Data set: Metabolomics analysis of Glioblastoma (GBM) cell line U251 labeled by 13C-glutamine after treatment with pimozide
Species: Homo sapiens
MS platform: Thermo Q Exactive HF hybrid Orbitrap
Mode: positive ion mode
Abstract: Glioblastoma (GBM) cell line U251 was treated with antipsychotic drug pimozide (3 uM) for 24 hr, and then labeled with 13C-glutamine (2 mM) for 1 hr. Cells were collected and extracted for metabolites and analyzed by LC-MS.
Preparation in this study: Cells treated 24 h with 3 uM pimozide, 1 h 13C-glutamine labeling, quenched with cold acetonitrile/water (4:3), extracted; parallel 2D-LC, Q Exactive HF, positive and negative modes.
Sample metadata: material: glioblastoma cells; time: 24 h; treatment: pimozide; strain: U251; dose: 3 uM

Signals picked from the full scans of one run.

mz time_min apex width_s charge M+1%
374.036 1.66 1.3e6 1 - -
155.974 1.66 8.2e5 18 - -
224.114 1.66 8.1e5 2 - -
379.052 1.66 8.0e5 1 - -
123.080 1.66 7.4e5 11 - -
368.027 1.66 5.2e5 1 - -
206.103 1.66 4.8e5 1 - -
122.071 1.66 3.6e5 5 - -
267.107 1.66 2.0e5 1 - -
129.066 1.66 1.3e6 4 - -
257.053 1.66 1.2e6 1 - -
246.096 1.66 1.0e6 1 - -
114.066 1.66 5.6e5 2 - -
90.055 1.66 5.3e5 4 - -
280.091 1.66 5.2e5 2 - -
171.149 1.66 4.3e5 277 - -
147.076 1.66 3.4e5 2 - -
262.070 1.66 2.7e5 1 - -
199.131 1.66 2.6e5 1 - -
147.112 1.66 2.4e5 3 - -
172.133 1.66 2.3e5 3 - -
88.112 1.66 2.1e5 3 - -
390.010 1.66 2.0e5 1 - -
466.012 1.66 1.9e5 2 - -
175.119 1.66 7.6e5 2 - -
174.075 1.66 6.5e5 12 - -
523.997 1.66 5.2e5 7 - -
84.044 1.66 4.8e5 58 - -
146.165 1.66 3.8e5 3 - -
203.223 1.66 3.6e5 2 - -
141.958 1.66 3.5e5 5 - -
80.049 1.66 3.4e5 4 - -
151.070 1.66 2.5e5 3 - -
545.980 1.66 2.3e5 4 - -
105.110 1.66 2.1e5 4 - -
431.994 1.66 1.9e5 1 - -
169.086 1.66 1.7e5 3 - -
392.287 1.66 1.6e5 2 - -
126.066 1.67 5.5e5 4 - -
86.060 1.67 3.7e5 19 - -
94.065 1.67 3.4e5 11 - -
137.071 1.67 3.4e5 18 - -
197.001 1.67 3.2e5 5 - -
133.074 1.67 2.6e5 4 - -
450.018 1.67 2.3e5 4 - -
162.050 1.67 1.9e5 3 - -
193.008 1.67 2.7e5 2 - -
173.984 1.67 2.5e5 4 - -
96.055 1.67 1.9e5 4 - -
106.050 1.67 2.5e5 5 - -
193.120 1.67 2.4e5 4 - -
135.101 1.67 2.3e5 3 - -
151.090 1.67 1.8e5 3 - -
311.991 1.67 5.6e5 2 - -
137.065 1.67 2.5e5 5 - -
172.956 1.67 2.5e5 4 - -
98.984 1.67 1.8e5 3 - -
290.009 1.68 1.2e6 2 1 8
173.078 1.68 5.9e5 12 - -
88.075 1.68 2.5e5 3 - -
110.020 1.68 2.0e5 2 - -
508.002 1.68 8.4e5 11 - -
213.146 1.68 3.1e5 19 - -
333.972 1.68 1.7e5 2 - -
157.141 1.68 1.7e5 3 - -
183.101 1.69 1.9e5 4 - -
90.976 1.69 1.3e6 24 - -
226.951 1.69 2.0e5 4 - -
82.945 1.69 7.8e5 13 - -
529.984 1.69 3.6e5 8 - -
96.922 1.69 3.3e5 5 - -
216.922 1.69 2.0e5 5 - -
142.948 1.70 6.5e5 12 - -
82.537 1.70 2.4e5 1 - -
164.930 1.70 3.8e5 5 - -
196.057 1.70 2.7e5 5 - -
362.984 1.70 2.0e5 4 - -
126.022 1.71 3.1e5 18 - -
158.964 1.71 2.3e5 5 - -
197.041 1.71 2.0e5 4 - -
182.985 1.71 2.5e5 4 - -
69.045 1.72 4.6e5 13 - -
421.258 1.72 2.3e5 2 - -
79.054 1.72 2.9e5 2 - -
97.065 1.72 6.2e5 4 - -
118.065 1.72 4.1e5 1 - -
74.096 1.72 3.7e5 77 - -
399.245 1.72 2.8e5 3 - -
560.428 1.72 2.2e5 1 - -
357.234 1.73 2.2e5 3 - -
247.128 1.73 2.8e5 3 - -
116.095 1.74 6.7e5 3 - -
258.980 1.74 4.3e5 4 - -
341.002 1.74 2.4e5 14 - -
241.011 1.74 1.1e6 4 - -
242.015 1.74 4.2e5 3 - -
240.008 1.74 3.9e5 3 - -
200.049 1.74 3.8e5 4 - -
113.746 1.74 2.9e5 0 - -
114.438 1.74 2.8e5 0 - -
256.154 1.74 2.2e5 3 - -
82.537 1.74 2.5e5 1 - -
252.971 1.74 2.0e5 3 - -
249.157 1.74 1.8e5 2 - -
215.016 1.75 1.1e6 3 - -
219.030 1.75 8.2e5 3 - -
194.103 1.75 5.7e5 4 - -
218.026 1.75 2.4e5 3 - -
377.232 1.75 1.8e5 2 - -
151.090 1.75 1.8e5 5 - -
262.993 1.76 3.0e5 3 - -
189.087 1.76 2.8e5 3 - -
239.004 1.76 1.9e5 3 - -
220.032 1.76 3.0e5 3 - -
147.076 1.76 1.8e5 5 - -
441.296 1.77 2.0e5 3 - -
138.091 1.77 2.0e5 29 - -
229.118 1.77 1.8e5 2 - -
226.951 1.77 1.6e5 15 - -
144.048 1.79 3.2e5 4 - -
158.081 1.79 1.9e5 3 - -
208.063 1.79 1.7e5 5 - -
115.088 1.80 3.4e5 1 - -
72.081 1.80 1.3e6 2 - -
432.238 1.80 3.2e5 5 - -
476.306 1.80 2.4e5 5 - -
216.195 1.81 2.1e5 3 - -
415.211 1.81 1.8e5 4 - -
135.003 1.84 6.0e5 25 - -
84.081 1.84 5.5e5 4 - -
432.278 1.84 2.9e5 5 - -
131.118 1.85 2.7e5 12 - -
388.253 1.86 3.7e5 5 - -
74.060 1.86 4.1e5 3 - -
79.021 1.86 3.4e5 2 - -
82.945 1.88 4.7e5 6 - -
79.021 1.89 3.1e5 1 - -
157.083 1.89 8.1e5 6 - -
84.081 1.90 4.7e5 7 - -
88.039 1.90 2.0e5 4 - -
344.227 1.91 5.0e5 5 1 16
74.060 1.92 4.2e5 2 - -
79.021 1.92 3.1e5 1 - -
300.201 1.94 6.5e5 5 - -
283.174 1.94 1.9e5 4 - -
74.060 1.95 4.0e5 11 - -
214.253 1.97 1.7e5 4 - -
146.060 1.97 1.7e5 3 - -
291.082 1.98 3.9e5 8 - -
313.064 1.98 2.2e5 8 1 9
134.044 1.98 2.1e5 10 - -
82.945 1.98 3.6e5 13 - -
282.119 1.99 1.2e6 21 - -
129.052 2.00 1.2e6 9 - -
261.131 2.01 1.7e5 4 - -
239.149 2.02 1.0e6 4 1 11
256.175 2.02 5.0e5 4 1 13
86.060 2.02 3.4e5 4 - -
124.097 2.02 1.6e5 8 - -
188.074 2.03 3.4e5 19 1 10
243.206 2.04 2.1e5 3 - -
141.066 2.05 1.8e5 33 - -
79.021 2.06 6.1e5 2 - -
86.060 2.06 2.8e5 2 - -
310.140 2.06 3.2e5 18 - -
61.040 2.06 1.6e5 29 - -
196.126 2.07 2.1e5 3 - -
212.149 2.08 2.6e5 3 - -
217.104 2.08 5.8e5 4 - -
72.081 2.11 1.4e6 21 - -
255.097 2.11 2.1e5 12 - -
74.060 2.12 3.6e5 1 - -
160.133 2.13 3.0e5 30 - -
272.185 2.13 2.4e5 2 1 16
255.159 2.13 2.1e5 2 1 14
81.017 2.14 2.0e5 7 - -
144.065 2.14 3.0e5 3 1 6
167.092 2.16 6.6e5 25 - -
155.106 2.16 2.7e5 2 - -
173.117 2.16 2.4e5 2 - -
195.099 2.17 8.8e5 2 1 9
109.101 2.17 4.5e5 2 - -
185.128 2.17 2.1e5 19 - -
402.357 2.18 3.8e5 2 1 29
277.140 2.19 1.9e5 1 - -
251.125 2.19 1.7e5 4 - -
181.083 2.19 4.0e5 1 - -
215.127 2.19 2.1e5 2 - -
107.049 2.19 2.8e5 1 - -
387.192 2.20 9.1e5 1 1 23
404.219 2.20 4.7e5 1 1 19
241.068 2.20 4.1e5 1 - -
235.094 2.20 3.4e5 1 1 10
409.174 2.20 3.2e5 1 1 22
95.085 2.20 2.3e5 3 - -
425.148 2.20 1.9e5 1 - -
237.109 2.20 3.3e5 2 - -
218.138 2.20 2.6e5 1 - -
230.138 2.20 1.9e5 1 - -
216.159 2.20 3.4e5 1 1 14
183.101 2.20 2.9e5 2 - -
201.112 2.20 2.5e5 1 - -
239.089 2.20 2.2e5 2 - -
189.052 2.21 3.0e5 1 - -
227.175 2.21 2.9e5 1 - -
205.086 2.21 2.0e5 1 - -
168.123 2.21 1.1e6 1 1 6
261.052 2.21 3.2e5 1 - -
267.060 2.21 2.9e5 1 - -
209.078 2.21 8.3e5 2 - -
169.086 2.21 4.9e5 2 1 10
187.096 2.21 2.6e5 1 - -
225.052 2.21 2.5e5 1 - -
202.143 2.21 2.3e5 1 - -
359.167 2.21 2.1e5 1 - -
141.091 2.21 2.1e5 3 - -
181.026 2.22 8.2e5 1 - -
403.193 2.22 2.6e5 2 1 16
272.222 2.22 9.3e5 1 1 18
294.204 2.22 4.3e5 1 1 17
198.052 2.22 3.6e5 1 - -
254.211 2.22 3.6e5 1 1 13
203.008 2.22 1.9e5 1 - -
91.054 2.23 2.6e5 1 - -
257.080 2.23 1.8e5 1 - -
190.107 2.23 1.6e5 2 - -
299.146 2.23 3.4e5 1 - -
258.206 2.23 3.3e5 1 1 17
147.055 2.23 2.7e5 1 - -
240.195 2.23 1.8e5 1 - -
280.188 2.23 1.8e5 1 - -
124.052 2.23 1.8e5 2 - -
345.151 2.23 4.0e5 4 1 14
361.125 2.23 2.6e5 3 - -
104.053 2.24 4.6e5 12 - -
74.060 2.24 3.7e5 7 - -
74.060 2.26 3.6e5 1 - -
79.021 2.26 7.2e5 4 - -
88.112 2.27 2.0e5 32 - -
394.243 2.27 1.7e5 3 - -
124.087 2.27 1.9e5 30 - -
393.241 2.27 7.3e5 3 - -
275.232 2.27 6.7e5 2 1 14
180.174 2.27 4.6e5 3 1 15
509.355 2.28 7.1e5 2 1 30
198.185 2.28 6.6e5 3 1 12
487.276 2.28 2.5e5 3 1 31
208.169 2.28 2.3e5 3 1 9
163.148 2.28 1.7e5 3 - -
302.243 2.28 2.4e5 3 - -
359.253 2.28 2.4e5 3 - -
158.117 2.28 2.2e5 16 - -
186.034 2.29 1.9e5 12 - -
84.081 2.29 4.4e5 32 - -
74.060 2.29 4.2e5 22 - -
112.050 2.30 1.3e6 22 - -
243.087 2.31 3.4e5 4 - -
244.092 2.32 1.3e6 19 - -
266.074 2.32 3.3e5 10 - -
88.058 2.32 3.0e5 11 - -
160.075 2.34 4.5e5 3 1 14
148.023 2.36 2.5e5 15 - -
100.021 2.36 3.0e5 17 - -
256.086 2.36 1.7e5 11 - -
205.126 2.37 9.4e5 15 - -
206.129 2.38 5.2e5 15 - -
107.070 2.40 3.2e5 2 - -
124.097 2.41 4.7e5 2 - -
268.130 2.41 9.7e5 1 1 17
184.169 2.41 2.3e5 2 - -
261.217 2.41 1.7e5 1 - -
166.159 2.41 1.8e5 1 - -
453.367 2.42 2.1e5 1 1 25
188.128 2.42 1.7e5 4 - -
102.128 2.43 7.2e5 64 - -
152.143 2.44 2.6e5 2 - -
170.154 2.44 3.5e5 2 1 11
254.115 2.44 8.4e5 2 1 16
247.201 2.44 1.7e5 2 - -
346.046 2.46 5.3e5 11 - -
351.062 2.46 3.3e5 11 - -
203.223 2.46 2.6e5 30 - -
77.646 2.46 2.1e5 13 - -
311.102 2.46 6.3e5 15 - -
244.154 2.46 2.1e5 3 - -
125.071 2.46 3.2e5 73 - -
352.054 2.47 6.8e5 19 1 18
312.104 2.47 5.6e5 15 - -
357.071 2.47 4.1e5 19 1 6
179.048 2.47 2.1e5 15 - -
336.092 2.47 1.9e5 14 - -
273.073 2.47 2.4e5 3 - -
217.107 2.48 4.2e5 3 1 13
235.117 2.48 2.1e5 3 - -
252.144 2.48 1.7e5 3 - -
90.055 2.49 1.6e5 40 - -
69.045 2.52 4.7e5 49 - -
152.070 2.52 9.6e5 13 - -
234.161 2.52 9.0e5 6 - -
258.278 2.52 2.8e5 5 1 19
374.036 2.52 2.4e5 24 - -
158.154 2.53 3.5e5 16 1 8
157.079 2.55 2.1e5 11 - -
202.144 2.55 2.4e5 5 - -
184.133 2.56 3.7e5 5 - -
138.066 2.56 2.6e5 11 - -
224.127 2.56 4.7e5 13 1 11
108.081 2.58 3.0e5 15 - -
141.958 2.62 3.4e5 41 - -
168.065 2.62 8.3e5 18 - -
182.985 2.62 3.0e5 44 - -
258.169 2.62 2.1e5 11 - -
280.151 2.63 1.7e5 10 - -
139.050 2.65 5.0e5 18 - -
241.079 2.65 3.0e5 18 - -
121.039 2.65 3.6e5 11 - -
74.060 2.67 3.8e5 46 - -
344.090 2.69 1.1e6 9 1 17
219.097 2.70 2.3e5 18 - -
69.045 2.71 4.5e5 7 - -
230.247 2.76 2.6e5 13 1 15
157.097 2.83 2.3e5 21 - -
190.071 2.83 8.3e5 7 1 8
130.050 2.84 5.7e5 9 - -
212.053 2.84 1.0e6 7 1 8
69.045 2.84 4.5e5 4 - -
228.026 2.84 2.1e5 7 - -
462.234 2.84 3.9e5 17 - -
213.073 2.84 2.6e5 9 1 5
262.128 2.87 3.6e5 12 1 14
84.081 2.88 3.0e5 2 - -
84.044 2.88 2.4e5 4 - -
97.039 2.90 3.9e5 18 - -
244.190 2.90 2.0e5 17 1 17
160.108 2.91 1.7e5 15 - -
84.081 2.91 2.9e5 2 - -
242.641 2.98 3.4e5 23 - -
291.082 3.00 1.8e5 13 - -
210.110 3.04 4.3e5 9 - -
188.128 3.05 3.3e5 10 - -
170.117 3.06 4.8e5 10 1 11
274.274 3.08 1.8e5 14 - -
221.092 3.11 1.7e5 5 1 13
61.040 3.16 1.8e5 46 - -
202.180 3.20 5.6e5 16 1 13
584.088 3.27 1.8e5 69 - -
74.060 3.41 3.6e5 16 - -
218.138 3.42 1.7e5 30 - -
630.068 3.43 2.0e5 63 - -
203.223 3.43 1.9e5 11 - -
69.070 3.44 7.1e5 5 - -
220.037 3.44 4.0e5 5 - -
608.088 3.44 6.9e5 61 1 21
258.109 3.44 5.3e5 18 - -
226.045 3.44 4.7e5 6 - -
176.065 3.44 3.1e5 4 - -
175.119 3.44 2.4e5 13 - -
550.410 3.44 2.3e5 7 1 38
174.075 3.44 1.8e5 6 - -
184.073 3.44 1.8e5 11 - -
204.063 3.45 7.4e5 5 - -
134.106 3.45 4.3e5 6 - -
60.081 3.45 1.9e5 42 - -
69.045 3.46 4.8e5 49 - -
74.096 3.46 3.3e5 78 - -
124.047 3.47 2.2e5 8 - -
95.049 3.48 6.1e5 8 - -
118.065 3.48 2.0e5 4 - -
121.064 3.49 2.4e5 8 - -
91.054 3.49 8.0e5 8 - -
503.150 3.49 6.5e5 6 - -
61.028 3.49 5.6e5 10 - -
453.171 3.49 5.3e5 8 1 24
344.090 3.53 6.3e5 15 - -
366.040 3.53 4.6e5 12 - -
388.022 3.53 2.4e5 14 - -
360.032 3.53 4.5e5 7 - -
228.027 3.53 2.2e5 10 - -
304.066 3.53 4.5e5 8 1 14
132.066 3.54 1.7e5 4 - -
158.154 3.55 3.4e5 16 - -
61.028 3.55 4.3e5 1 - -
212.053 3.57 8.6e5 11 1 11
130.050 3.57 3.5e5 14 - -
221.092 3.58 2.6e5 10 - -
190.071 3.59 5.0e5 11 - -
139.050 3.59 4.5e5 12 1 11
121.039 3.59 4.1e5 12 - -
74.060 3.68 3.4e5 43 - -
138.066 3.68 3.2e5 11 - -
134.060 3.72 2.5e5 11 - -
152.070 3.72 1.3e6 12 - -
69.045 3.74 4.4e5 131 - -
248.149 3.76 2.6e5 12 - -
176.066 3.79 5.1e5 13 - -
87.100 3.79 1.3e6 15 - -
191.164 3.79 3.8e5 181 - -
305.097 3.80 4.6e5 8 1 10
133.099 3.80 6.0e5 1 - -
154.084 3.80 1.9e5 5 - -
